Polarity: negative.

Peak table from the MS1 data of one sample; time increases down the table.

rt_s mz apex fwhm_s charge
964 183.860 1.2e1 8 -
964 162.841 1.7e1 5 -
964 424.385 1.5e1 3 -
965 137.892 9.1e0 4 -
965 153.868 8.1e0 4 -
965 293.176 3.2e1 3 -
965 219.837 1.0e1 4 -
965 182.987 7.5e0 6 -
966 656.499 2.6e1 6 -
966 806.601 1.7e1 5 -
966 627.418 1.7e1 7 -
967 102.937 2.1e1 5 -
967 208.826 1.4e1 9 -
967 485.288 2.5e1 8 -
967 691.536 2.3e1 5 -
967 222.839 2.0e1 7 -
968 184.865 2.5e1 8 -
969 103.924 8.1e0 4 -
969 494.097 9.1e0 3 -
970 888.669 5.5e0 4 -
971 406.269 2.8e1 7 -
971 707.474 1.7e1 7 -
971 505.192 1.0e1 5 -
972 482.352 1.7e1 3 -
972 187.850 7.1e0 3 -
973 925.231 2.6e1 30 -
973 807.606 1.2e1 7 -
973 760.626 8.1e0 5 -
973 150.886 7.1e0 6 -
974 482.313 1.2e1 8 -
974 118.897 9.5e0 4 -
974 137.893 6.9e0 7 -
974 713.176 2.5e1 11 -
975 160.846 2.7e1 10 -
975 263.166 2.5e1 9 -
975 197.853 1.5e1 5 -
975 236.819 1.8e1 6 -
975 183.857 1.3e1 9 -
976 198.863 2.0e1 6 -
976 120.899 1.0e1 6 -
977 218.829 2.7e1 9 -
977 486.280 8.1e0 5 -
977 406.273 3.1e1 5 -
977 118.927 1.5e1 7 -
977 341.714 7.1e0 7 -
978 903.677 1.2e1 7 -
978 709.565 1.3e1 6 -
978 499.357 7.2e0 3 -
978 708.504 5.8e0 4 -
979 150.891 1.1e1 3 -
979 637.179 8.1e0 3 -
979 669.448 8.1e0 8 -
979 208.821 7.4e0 6 -
979 216.851 2.1e1 6 -
979 233.157 1.5e1 3 -
979 197.856 1.4e1 7 -
979 1002.247 7.1e0 6 -
980 339.196 1.0e1 6 -
980 789.209 1.0e1 5 -
980 731.395 1.4e1 3 -
980 425.100 8.1e0 8 -
980 846.609 8.1e0 4 -
981 926.224 1.5e1 3 -
981 293.183 3.1e1 6 -
981 102.937 2.1e1 3 -
981 888.702 8.1e0 8 -
982 574.434 2.8e1 4 -
982 160.842 2.3e1 7 -
982 198.868 1.6e1 7 -
982 164.840 9.1e0 7 -
983 406.268 2.8e1 2 -
983 184.865 2.6e1 11 -
983 759.614 1.5e1 3 -
983 114.937 1.8e1 7 -
983 118.935 1.3e1 3 -
983 482.328 1.1e1 8 -
983 267.780 5.1e0 5 -
984 485.298 3.0e1 2 -
984 197.812 2.8e1 4 -
984 667.524 1.9e1 5 -
984 114.933 1.8e1 7 -
984 637.166 1.3e1 3 -
984 656.502 1.2e1 6 -
984 639.483 1.1e1 5 -
984 263.167 2.6e1 9 -
984 760.620 1.2e1 4 -
984 808.636 4.7e0 4 -
985 135.898 1.6e1 5 -
985 220.824 1.5e1 5 -
985 705.474 1.1e1 3 -
986 162.839 2.5e1 13 -
986 468.320 1.4e1 3 -
986 264.163 1.1e1 3 -
986 274.785 6.1e0 4 -
986 657.381 6.1e0 3 -
986 127.875 7.1e0 4 -
986 146.930 6.3e0 3 -
987 125.925 2.8e1 3 -
987 123.901 8.1e0 7 -
987 197.804 2.7e1 6 -
987 145.923 1.0e1 8 -
988 903.662 1.7e1 3 -
988 186.861 4.1e0 5 -
988 236.817 1.6e1 8 -
988 887.670 1.1e1 9 -
988 125.898 1.0e1 4 -
988 174.873 8.1e0 6 -
989 153.871 7.1e0 9 -
989 902.667 2.8e1 6 -
989 614.464 2.7e1 3 -
989 481.326 2.0e1 7 -
989 297.734 7.1e0 5 -
989 208.830 7.1e0 4 -
990 1001.269 8.2e0 4 -
990 218.823 2.7e1 12 -
990 198.867 1.3e1 4 -
990 741.406 1.2e1 3 -
991 713.177 2.9e1 10 -
991 125.930 2.7e1 6 -
991 132.870 1.2e1 6 -
991 183.851 6.8e0 4 -
991 162.841 2.2e1 8 -
991 220.828 1.4e1 5 -
991 383.705 5.1e0 6 -
992 293.176 2.4e1 6 -
992 902.701 2.3e1 3 -
992 510.338 1.4e1 2 -
992 197.810 2.7e1 9 -
992 118.899 1.3e1 19 -
993 184.860 2.2e1 5 -
993 691.517 2.1e1 5 -
993 667.486 1.1e1 4 -
993 195.811 2.6e1 11 -
993 524.350 2.4e1 5 1
993 120.997 2.2e1 5 -
993 888.700 9.1e0 5 -
993 492.116 5.1e0 4 -
994 714.188 1.6e1 5 -
994 234.823 3.2e1 4 -
994 465.334 2.7e1 7 -
994 614.458 1.5e1 2 -
994 795.580 1.3e1 6 -
994 571.368 5.9e0 8 -
995 691.535 2.2e1 7 -
995 509.317 1.7e1 3 -
995 160.843 1.6e1 6 -
995 409.272 9.1e0 4 -
995 210.822 4.1e0 2 -
995 713.189 2.7e1 3 -
996 145.921 8.1e0 4 -
996 321.217 6.1e0 2 -
997 714.474 2.8e1 3 -
997 132.924 9.3e0 6 -
997 311.173 7.1e0 6 -
998 485.290 2.6e1 4 -
998 727.518 1.4e1 7 -
998 407.267 1.3e1 7 -
999 778.481 3.1e0 5 -
999 423.325 9.1e0 4 -
999 755.530 6.1e0 7 -
1000 903.639 1.1e1 5 -
1001 926.218 2.0e1 5 -
1001 135.898 1.5e1 4 -
1001 859.554 7.2e0 6 -
1001 150.895 7.1e0 4 -
1002 235.829 1.0e1 6 -
1002 642.454 6.1e0 6 -
1002 467.333 3.2e1 7 -
1002 222.840 1.7e1 4 -
1002 162.839 1.6e1 5 -
1002 219.824 1.5e1 2 -
1003 277.134 6.1e0 5 -
1003 509.334 2.9e1 4 -
1003 925.229 2.7e1 18 -
1003 684.493 2.3e1 7 -
1003 466.342 1.1e1 4 -
1003 755.516 6.1e0 4 -
1004 714.188 1.2e1 6 -
1005 927.245 8.1e0 7 -
1005 569.352 6.1e0 3 -
1005 133.001 5.1e0 5 -
1005 325.184 2.2e1 10 -
1005 926.212 1.7e1 4 -
1006 509.341 1.5e1 4 -
1006 764.559 1.0e1 5 -
1007 667.525 8.2e0 4 -
1007 711.491 1.4e1 4 -
1007 913.609 1.4e1 4 -
1007 219.827 1.2e1 10 -
1007 723.577 9.5e0 4 -
1007 797.610 6.1e0 4 -
1008 684.506 2.4e1 4 -
1008 709.561 8.1e0 4 -
1008 655.492 8.1e0 3 -
1008 169.880 7.1e0 5 -
1008 433.334 6.8e0 4 -
1008 705.514 5.1e0 4 -
1008 485.284 2.9e1 9 -
1008 406.269 2.7e1 9 -
1008 263.167 2.5e1 7 -
1009 132.897 8.4e0 6 -
1009 669.482 2.0e1 5 -
1010 466.358 1.7e1 6 -
1010 887.696 1.6e1 6 -
1010 125.927 1.4e1 7 -
1011 101.935 3.2e1 5 -
1011 698.512 2.7e1 4 -
1011 901.671 1.7e1 6 -
1011 692.554 1.3e1 4 -
1011 699.493 2.0e1 3 -
1011 293.173 1.7e1 6 -
1011 479.360 1.2e1 7 -
1011 283.269 1.0e1 2 -
1012 198.859 1.5e1 4 -
1012 145.927 1.2e1 5 -
1012 123.900 4.4e0 3 -
1012 184.867 2.6e1 7 -
1012 573.439 2.1e1 2 -
1012 160.844 1.0e1 7 -
1013 201.858 3.1e1 24 -
1013 696.535 1.3e1 3 -
1013 916.643 1.0e1 4 -
1013 102.932 8.1e0 4 -
1013 485.278 2.8e1 8 -
1013 135.895 2.1e1 7 -
1013 901.683 1.8e1 4 -
1013 235.814 8.1e0 6 -
1014 176.843 6.1e0 5 -
1014 700.493 6.1e0 4 -
1014 114.931 1.4e1 8 -
1014 216.853 1.0e1 5 -
1015 202.854 1.6e1 5 -
1015 637.147 8.2e0 6 -
1015 709.566 8.1e0 5 -
1015 220.828 1.3e1 6 -
1016 691.541 2.6e1 4 -
1016 132.924 1.0e1 12 -
1017 683.502 2.9e1 4 -
1017 681.541 2.0e1 5 -
1017 222.846 1.2e1 6 -
1017 645.525 1.1e1 4 -
1017 713.499 2.6e1 4 -
1017 577.454 2.4e1 4 -
1017 669.493 2.3e1 6 1
1017 711.484 1.6e1 2 -
1017 479.339 1.4e1 5 -
1017 222.839 1.1e1 6 -
1017 1001.221 7.1e0 4 -
1018 523.331 1.4e1 4 -
1018 506.333 8.1e0 4 -
1018 919.722 5.2e0 4 -
1019 485.299 2.3e1 4 -
1019 1002.264 7.1e0 4 -
1019 685.371 3.1e1 4 -
1019 184.866 2.3e1 4 -
1019 395.266 1.0e1 5 -
1019 160.848 1.0e1 4 -
1019 655.398 1.0e1 3 -
1020 682.534 1.3e1 8 -
1020 453.332 1.2e1 7 -
1020 160.920 7.1e0 4 -
1020 752.576 6.1e0 5 -
1021 667.502 1.7e1 5 -
1021 123.904 1.6e1 4 -
1021 118.900 3.0e1 13 -
1021 684.510 2.0e1 3 -
1021 118.924 1.5e1 8 -
1021 714.183 1.4e1 8 -
1021 265.156 1.1e1 4 -
1021 523.340 1.1e1 6 -
1021 183.857 7.1e0 5 -
1022 541.430 2.3e1 3 -
1022 692.542 1.7e1 9 -
1022 197.806 1.6e1 8 -
1022 439.377 1.6e1 5 -
1022 125.927 1.5e1 3 -
1022 860.579 9.1e0 5 -
1022 440.396 6.1e0 5 -
1023 713.182 2.9e1 12 -
1023 438.338 2.4e1 4 -
1023 132.867 1.9e1 6 -
1023 953.648 1.0e1 3 -
1023 927.225 9.7e0 5 -
1023 829.591 8.1e0 4 -
1024 216.850 1.6e1 6 -
1024 508.355 7.1e0 6 -
1024 715.494 1.3e1 5 -
1024 425.104 1.2e1 8 -
1024 808.614 1.2e1 4 -
1024 145.925 8.9e0 4 -
1024 533.344 6.8e0 4 -
1025 640.482 1.0e1 7 -
1025 160.923 8.1e0 4 -
1025 819.548 6.2e0 5 -
1026 572.425 2.4e1 4 -
1026 667.515 2.3e1 4 -
1026 695.539 2.2e1 4 -
1026 669.480 1.5e1 4 -
1026 249.148 6.1e0 7 -
1027 473.275 1.3e1 4 -
1027 916.677 1.0e1 4 -
1027 699.499 2.9e1 3 -
1027 468.330 1.4e1 3 -
1027 113.993 6.1e0 4 -
1028 759.617 2.8e1 5 -
1028 692.550 1.8e1 4 -
1028 195.815 1.2e1 4 -
1028 160.847 1.2e1 6 -
1028 256.094 8.1e0 4 -
1028 650.247 1.4e1 5 -
1028 980.751 8.1e0 3 -
1028 739.588 7.0e0 4 -
1029 760.605 2.2e1 3 -
1029 293.177 1.6e1 5 -
1029 718.951 1.0e1 4 -
1029 691.538 3.1e1 4 -
1029 220.822 2.5e1 9 -
1029 235.816 1.7e1 6 -
1029 723.551 8.1e0 4 -
1030 236.815 2.9e1 9 -
1030 339.195 2.0e1 6 -
1030 222.837 1.4e1 4 -
1030 875.599 9.1e0 4 -
1030 637.446 7.2e0 4 -
1031 789.212 1.0e1 4 -
1032 925.245 2.4e1 5 -
1032 182.987 1.6e1 9 -
1032 114.931 1.1e1 5 -
1033 760.613 2.3e1 5 -
1033 216.850 1.4e1 7 -
1033 735.153 6.1e0 5 -
1034 184.865 2.4e1 14 -
1034 709.551 2.3e1 6 -
1034 528.449 2.1e1 4 -
1034 713.173 2.0e1 3 -
1034 727.463 1.0e1 5 -
1034 125.927 9.1e0 5 -
1035 573.423 1.2e1 5 -
1035 645.524 1.0e1 4 -
1035 438.330 1.0e1 3 -
1035 618.957 8.1e0 5 -
1036 807.612 3.1e1 3 -
1036 751.538 1.0e1 4 -
1036 150.890 1.6e1 12 -
1036 195.813 1.0e1 5 -
1036 625.462 6.1e0 3 -
1037 473.265 1.7e1 5 -
1037 763.590 1.7e1 9 -
1037 125.931 1.2e1 7 -
1037 797.614 8.3e0 5 -
1037 486.286 1.5e1 6 -
1038 795.578 1.7e1 4 -
1038 692.544 1.6e1 5 -
1038 599.398 1.4e1 4 -
1038 132.898 1.4e1 2 -
1038 367.233 9.8e0 3 -
1038 963.665 6.1e0 4 -
1038 713.181 2.3e1 8 -
1038 698.500 1.6e1 4 -
1038 1339.020 9.1e0 4 -
1038 219.823 9.1e0 9 -
1039 723.575 1.6e1 4 -
1039 137.893 1.2e1 3 -
1040 1119.837 1.1e1 5 -
1040 701.502 1.1e1 3 -
1040 467.336 2.9e1 4 -
1040 709.562 1.9e1 3 1
1040 293.180 1.5e1 5 -
1040 667.524 1.3e1 5 -
1040 830.609 1.1e1 3 -
1040 859.612 8.9e0 4 -
1040 517.140 4.1e0 4 -
1041 691.537 2.6e1 16 -
1041 482.324 1.9e1 4 -
1042 118.898 2.5e1 6 -
1042 700.503 2.3e1 11 -
1042 739.559 1.0e1 5 -
1042 902.678 1.0e1 5 -
1042 123.907 8.1e0 4 -
1042 715.148 7.1e0 5 -
1043 339.198 1.4e1 10 -
1043 326.191 9.1e0 3 -
1043 888.648 7.1e0 6 -
1044 132.905 2.2e1 6 -
1044 755.451 8.1e0 5 -
1044 489.391 8.1e0 3 -
1044 1121.856 6.1e0 5 -
1044 685.513 1.6e1 5 -
1044 178.845 1.2e1 5 -
1044 438.344 1.0e1 3 -
1044 425.115 8.1e0 5 -
1045 682.527 2.3e1 7 -
1045 737.591 1.3e1 4 -
1045 486.279 9.1e0 4 -
1045 805.211 7.0e0 4 -
1046 162.845 1.3e1 7 -
1046 150.895 1.3e1 5 -
1046 160.843 1.2e1 4 -
1047 937.668 5.1e0 4 -
1047 808.611 1.4e1 3 -
